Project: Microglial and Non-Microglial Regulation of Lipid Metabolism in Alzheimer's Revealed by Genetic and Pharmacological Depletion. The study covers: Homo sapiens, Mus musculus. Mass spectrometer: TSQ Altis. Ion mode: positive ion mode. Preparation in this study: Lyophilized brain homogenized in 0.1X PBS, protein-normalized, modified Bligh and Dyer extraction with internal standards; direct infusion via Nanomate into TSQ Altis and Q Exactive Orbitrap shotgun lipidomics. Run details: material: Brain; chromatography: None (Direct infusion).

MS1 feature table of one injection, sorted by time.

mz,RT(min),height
981.1,0.54,2.4e5
615.9,0.55,3.0e5
888.4,0.55,3.0e5
595.7,0.55,3.0e5
960.4,0.55,2.8e5
912.4,0.55,2.8e5
626.8,0.55,2.5e5
502.7,0.55,2.2e5
582.3,0.55,2.1e5
613.9,0.56,3.0e5
534.3,0.56,2.4e5
558.3,0.57,2.9e5
882.2,0.57,2.8e5
976.3,0.57,2.7e5
646.6,0.58,2.9e5
987.8,0.58,2.9e5
559.3,0.58,2.9e5
949.5,0.58,2.3e5
656.0,0.58,2.1e5
687.6,0.59,3.0e5
622.6,0.59,3.0e5
966.6,0.59,3.0e5
993.6,0.59,2.8e5
958.4,0.59,2.8e5
581.9,0.59,2.7e5
935.4,0.59,2.3e5
990.1,0.59,2.3e5
624.7,0.59,2.7e5
659.5,0.59,2.6e5
535.8,0.59,2.5e5
697.2,0.60,2.9e5
903.0,0.60,2.6e5
655.3,0.60,2.6e5
525.8,0.60,2.4e5
549.9,0.60,2.3e5
827.8,0.60,2.3e5
546.0,0.60,1.7e5
675.8,0.61,2.9e5
623.0,0.61,2.8e5
923.6,0.61,2.8e5
513.9,0.61,2.8e5
707.6,0.61,2.6e5
982.8,0.61,2.4e5
539.9,0.61,2.2e5
963.1,0.62,2.8e5
964.8,0.62,2.6e5
533.8,0.62,2.6e5
543.9,0.63,3.0e5
920.3,0.63,2.9e5
987.5,0.63,2.6e5
511.6,0.63,2.3e5
982.0,0.64,2.9e5
969.3,0.64,2.8e5
991.1,0.64,2.6e5
588.1,0.64,2.5e5
643.1,0.64,3.0e5
518.7,0.64,2.9e5
589.9,0.64,2.8e5
924.4,0.64,2.5e5
568.0,0.64,2.3e5
896.9,0.65,2.7e5
902.2,0.65,2.7e5
859.6,0.66,2.9e5
977.7,0.66,2.2e5
989.6,0.67,2.4e5
963.5,0.67,2.3e5
966.1,0.68,2.4e5
875.4,0.69,2.9e5
719.7,0.69,2.9e5
539.6,0.69,2.8e5
894.9,0.69,2.6e5
873.1,0.69,2.5e5
904.1,0.69,2.4e5
919.3,0.69,2.3e5
917.9,0.69,2.2e5
886.8,0.69,2.9e5
856.1,0.69,2.8e5
962.2,0.69,2.8e5
612.1,0.69,2.5e5
959.0,0.69,2.5e5
510.4,0.70,2.9e5
974.7,0.70,2.8e5
844.9,0.70,2.7e5
869.1,0.70,2.6e5
936.3,0.70,2.3e5
676.7,0.70,2.2e5
982.3,0.71,2.9e5
925.3,0.71,2.8e5
583.6,0.71,2.7e5
585.1,0.71,2.7e5
588.5,0.71,2.5e5
822.8,0.72,3.0e5
544.4,0.72,2.8e5
531.3,0.72,2.7e5
697.8,0.72,2.6e5
620.6,0.73,3.0e5
957.8,0.73,2.4e5
980.8,0.73,2.0e5
881.7,0.74,2.9e5
728.2,0.74,2.5e5
713.8,0.74,2.5e5
659.6,0.74,2.4e5
703.7,0.74,2.3e5
965.7,0.74,2.2e5
656.5,0.74,3.0e5
871.5,0.74,3.0e5
658.8,0.74,2.7e5
949.3,0.74,2.4e5
715.0,0.74,2.4e5
861.0,0.74,2.2e5
590.8,0.75,3.0e5
955.5,0.75,2.9e5
928.0,0.75,2.6e5
941.2,0.75,2.5e5
828.9,0.75,2.5e5
534.2,0.75,2.4e5
690.3,0.76,3.0e5
881.0,0.76,3.0e5
920.6,0.76,2.9e5
933.0,0.76,2.9e5
623.4,0.76,2.9e5
991.8,0.76,2.7e5
859.1,0.76,2.1e5
602.5,0.77,2.7e5
570.9,0.77,2.4e5
718.7,0.77,2.4e5
819.8,0.78,3.0e5
937.6,0.78,2.8e5
867.0,0.78,2.7e5
858.0,0.78,2.4e5
659.4,0.79,2.8e5
897.0,0.79,2.6e5
574.0,0.79,2.9e5
629.0,0.79,2.9e5
733.1,0.79,2.8e5
527.3,0.79,2.7e5
530.8,0.79,2.6e5
905.2,0.79,2.5e5
975.0,0.79,2.4e5
631.7,0.80,3.0e5
522.1,0.80,2.9e5
663.6,0.80,2.9e5
673.7,0.80,2.7e5
919.4,0.80,2.6e5
883.3,0.80,2.6e5
887.8,0.81,3.0e5
665.4,0.81,2.9e5
980.2,0.81,2.9e5
720.3,0.81,2.9e5
588.3,0.81,2.8e5
623.1,0.81,2.8e5
966.0,0.81,2.5e5
967.9,0.81,2.5e5
974.3,0.81,2.4e5
981.8,0.81,1.8e5
979.2,0.82,2.5e5
925.5,0.82,2.4e5
932.2,0.83,2.9e5
518.3,0.83,2.8e5
748.8,0.83,2.7e5
520.3,0.83,2.6e5
971.4,0.84,3.0e5
643.9,0.84,2.8e5
969.5,0.84,2.6e5
973.9,0.84,2.6e5
986.3,0.84,2.3e5
543.2,0.84,2.1e5
610.9,0.85,3.0e5
963.5,0.85,2.9e5
949.7,0.85,2.8e5
514.3,0.85,2.8e5
552.5,0.85,2.8e5
955.3,0.85,2.7e5
544.0,0.85,2.7e5
621.7,0.85,2.6e5
993.9,0.85,2.6e5
925.8,0.85,2.6e5
599.7,0.85,2.6e5
958.1,0.85,2.5e5
884.2,0.85,2.5e5
676.0,0.85,2.5e5
533.8,0.85,2.4e5
624.0,0.85,2.2e5
535.5,0.86,3.0e5
991.3,0.86,2.9e5
935.5,0.86,2.7e5
886.0,0.86,2.7e5
869.0,0.86,2.5e5
620.3,0.86,2.3e5
857.0,0.86,2.3e5
662.7,0.87,3.0e5
585.6,0.87,2.7e5
921.2,0.87,2.6e5
718.8,0.88,2.3e5
610.3,0.89,3.0e5
975.9,0.89,2.5e5
906.9,0.89,2.4e5
757.8,0.89,2.3e5
564.6,0.90,3.0e5
927.6,0.90,2.9e5
974.3,0.90,2.9e5
871.0,0.90,2.9e5
654.0,0.90,2.8e5
656.6,0.90,2.7e5
505.9,0.90,2.2e5
579.1,0.90,2.2e5
654.8,0.90,2.1e5
983.1,0.90,1.4e5
719.3,0.90,2.9e5
917.2,0.90,2.9e5
652.9,0.90,2.7e5
998.1,0.90,2.7e5
939.9,0.90,2.7e5
977.5,0.90,2.6e5
658.0,0.90,2.5e5
534.2,0.90,2.4e5
639.5,0.91,3.0e5
560.3,0.91,2.9e5
858.4,0.91,2.7e5
885.5,0.91,2.5e5
968.8,0.91,2.5e5
995.1,0.91,2.2e5
926.5,0.92,2.6e5
620.0,0.92,2.2e5
970.1,0.92,2.1e5
889.6,0.93,2.9e5
590.7,0.93,2.6e5
624.5,0.93,2.6e5
702.9,0.93,2.4e5
596.6,0.94,2.9e5
552.0,0.94,2.9e5
971.8,0.94,2.8e5
895.8,0.94,2.7e5
673.5,0.94,2.6e5
626.2,0.95,3.0e5
657.7,0.95,2.9e5
858.8,0.95,2.9e5
989.7,0.95,2.8e5
568.6,0.95,2.7e5
623.6,0.95,2.6e5
921.7,0.95,2.5e5
911.1,0.95,2.5e5
666.8,0.95,2.4e5
659.4,0.95,2.4e5
555.3,0.95,3.0e5
865.5,0.95,2.7e5
589.9,0.95,2.6e5
670.1,0.95,2.6e5
612.0,0.95,2.4e5
904.7,0.95,2.2e5
729.5,0.96,2.9e5
578.6,0.96,2.5e5
666.0,0.96,2.4e5
936.0,0.96,2.4e5
650.6,0.97,3.0e5
609.4,0.97,3.0e5
591.4,0.97,2.7e5
628.6,0.97,2.6e5
582.1,0.97,2.5e5
873.6,0.97,2.3e5
543.1,0.97,2.3e5
504.2,0.97,1.9e5
675.7,0.98,3.0e5
645.6,0.98,3.0e5
559.8,0.98,2.9e5
634.3,0.98,2.9e5
674.9,0.98,2.9e5
544.3,0.98,2.8e5
611.3,0.98,2.7e5
685.2,0.98,2.7e5
970.5,0.98,2.6e5
877.4,0.98,2.5e5
955.0,0.98,2.4e5
507.8,0.98,2.3e5
886.1,0.98,2.3e5
689.7,0.98,2.3e5
967.2,0.98,2.3e5
923.0,0.98,2.0e5
618.3,0.99,3.0e5
593.7,0.99,2.9e5
656.2,0.99,2.8e5
619.1,0.99,2.8e5
584.1,0.99,2.8e5
902.2,0.99,2.7e5
941.3,0.99,2.7e5
907.1,0.99,2.6e5
928.0,0.99,2.6e5
522.3,0.99,2.5e5
868.7,0.99,2.3e5
760.0,0.99,2.3e5
972.2,0.99,2.2e5
958.0,0.99,2.1e5
663.7,1.00,3.0e5
689.3,1.00,3.0e5
592.9,1.00,2.9e5
871.4,1.00,2.8e5
719.7,1.00,2.8e5
993.5,1.00,2.6e5
577.7,1.00,2.5e5
716.3,1.00,2.4e5
969.4,1.00,2.2e5
640.6,1.00,2.9e5
975.2,1.00,2.8e5
982.6,1.00,2.6e5
949.6,1.00,2.5e5
688.6,1.00,2.5e5
665.4,1.00,2.3e5
900.8,1.00,2.2e5
894.8,5.02,2.9e5
902.9,5.02,2.5e5
860.0,5.02,2.1e5
976.6,5.03,2.7e5
630.9,5.03,2.4e5
703.8,5.03,2.3e5
953.3,5.03,2.2e5
691.0,5.04,3.0e5
706.7,5.04,2.5e5
628.2,5.04,2.5e5
732.9,5.06,2.2e5
865.7,5.07,2.8e5
751.0,5.07,2.7e5
728.1,5.07,2.4e5
660.8,5.07,2.4e5
672.0,5.07,2.0e5
879.0,5.07,1.5e5
837.2,5.08,2.8e5
882.6,5.08,2.7e5
821.1,5.08,2.7e5
921.2,5.08,2.5e5
955.5,5.08,2.3e5
868.0,5.08,1.5e5
986.8,5.10,2.2e5
612.5,5.10,2.1e5
655.0,5.10,1.8e5
999.0,5.10,1.6e5
635.5,5.11,2.8e5
827.1,5.11,2.6e5
715.9,5.11,2.4e5
875.2,5.11,2.3e5
622.8,5.11,2.3e5
657.9,5.11,2.1e5
869.2,5.11,2.1e5
620.4,5.11,1.8e5
644.3,5.12,2.5e5
871.0,5.12,2.4e5
981.8,5.12,2.3e5
918.8,5.12,1.9e5
627.8,5.12,1.8e5
885.0,5.12,1.7e5
943.3,5.12,1.5e5
602.2,5.14,2.7e5
664.6,5.14,2.4e5
987.9,5.14,2.3e5
673.6,5.14,2.2e5
995.1,5.14,1.6e5
886.1,5.15,1.6e5
665.8,5.16,2.6e5
629.8,5.16,2.1e5
942.0,5.16,2.0e5
934.1,5.16,2.0e5
883.1,5.16,1.8e5
929.0,5.19,2.5e5
916.2,5.19,2.5e5
731.1,5.19,2.4e5
880.8,5.19,2.4e5
871.8,5.19,1.9e5
706.4,5.20,3.0e5
969.8,5.20,2.3e5
835.2,5.20,2.2e5
974.8,5.20,2.2e5
705.7,5.20,2.1e5
919.4,5.20,1.8e5
861.1,5.22,3.0e5
810.9,5.22,2.9e5
856.9,5.22,2.6e5
891.8,5.22,2.3e5
621.7,5.22,2.3e5
672.8,5.22,2.2e5
646.0,5.22,2.0e5
976.3,5.23,2.6e5
963.7,5.23,2.4e5
821.8,5.23,2.0e5
983.4,5.24,2.2e5
971.2,5.24,1.9e5
851.1,5.24,1.7e5
913.2,5.26,2.8e5
757.9,5.26,2.6e5
715.0,5.26,2.6e5
873.4,5.26,2.4e5
971.8,5.26,2.3e5
922.8,5.26,2.1e5
660.1,5.26,2.1e5
927.0,5.26,2.1e5
997.9,5.26,2.0e5
993.8,5.26,2.0e5
614.8,5.27,2.9e5
934.6,5.27,2.6e5
720.4,5.27,2.5e5
621.1,5.27,2.4e5
699.0,5.27,2.3e5
